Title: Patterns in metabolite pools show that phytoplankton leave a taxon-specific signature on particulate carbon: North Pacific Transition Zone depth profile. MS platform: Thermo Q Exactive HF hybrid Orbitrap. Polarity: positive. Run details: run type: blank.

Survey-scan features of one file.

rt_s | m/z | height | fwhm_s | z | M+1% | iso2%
795 | 195.013 | 1.6e5 | 9 | - | - | -
795 | 127.025 | 1.4e5 | 8 | - | - | -
795 | 238.977 | 1.0e5 | 8 | - | - | -
795 | 428.083 | 6.1e4 | 8 | - | - | -
795 | 170.012 | 4.2e4 | 8 | - | - | -
798 | 357.099 | 8.9e4 | 109 | - | - | -
798 | 203.053 | 5.4e4 | 10 | - | - | -
798 | 540.211 | 4.3e4 | 47 | - | - | -
798 | 196.977 | 4.0e4 | 56 | - | - | -
798 | 301.071 | 3.8e4 | 8 | - | - | -
799 | 190.993 | 4.9e4 | 9 | - | - | -
803 | 116.119 | 1.3e5 | 39 | - | - | -
803 | 335.074 | 8.0e4 | 7 | - | - | -
803 | 348.070 | 5.9e4 | 23 | - | - | -
803 | 223.075 | 5.7e4 | 10 | - | - | -
803 | 152.057 | 5.3e4 | 30 | - | - | -
803 | 370.053 | 3.2e4 | 15 | - | - | -
804 | 527.159 | 8.8e4 | 14 | - | - | -
804 | 357.056 | 3.4e4 | 9 | - | - | -
805 | 338.090 | 1.4e5 | 8 | 1 | 15 | -
805 | 522.203 | 8.9e4 | 24 | - | - | -
805 | 308.001 | 5.5e4 | 50 | - | - | -
805 | 228.171 | 4.0e4 | 36 | - | - | -
806 | 195.121 | 4.0e4 | 75 | - | - | -
806 | 254.611 | 3.1e4 | 8 | - | - | -
807 | 373.093 | 1.0e5 | 98 | - | - | -
807 | 174.124 | 3.7e4 | 102 | - | - | -
808 | 349.054 | 3.1e4 | 16 | - | - | -
809 | 428.276 | 6.1e4 | 152 | - | - | -
813 | 346.041 | 3.9e4 | 14 | - | - | -
814 | 324.059 | 8.1e4 | 11 | - | - | -
814 | 221.922 | 4.6e4 | 60 | - | - | -
815 | 187.108 | 9.0e4 | 72 | - | - | -
816 | 272.970 | 1.1e5 | 123 | - | - | -
816 | 428.037 | 4.5e4 | 32 | - | - | -
816 | 85.051 | 4.3e4 | 221 | - | - | -
817 | 213.094 | 6.5e4 | 24 | - | - | -
820 | 220.888 | 6.3e4 | 57 | - | - | -
820 | 417.151 | 4.1e4 | 8 | - | - | -
820 | 283.019 | 3.7e4 | 26 | - | - | -
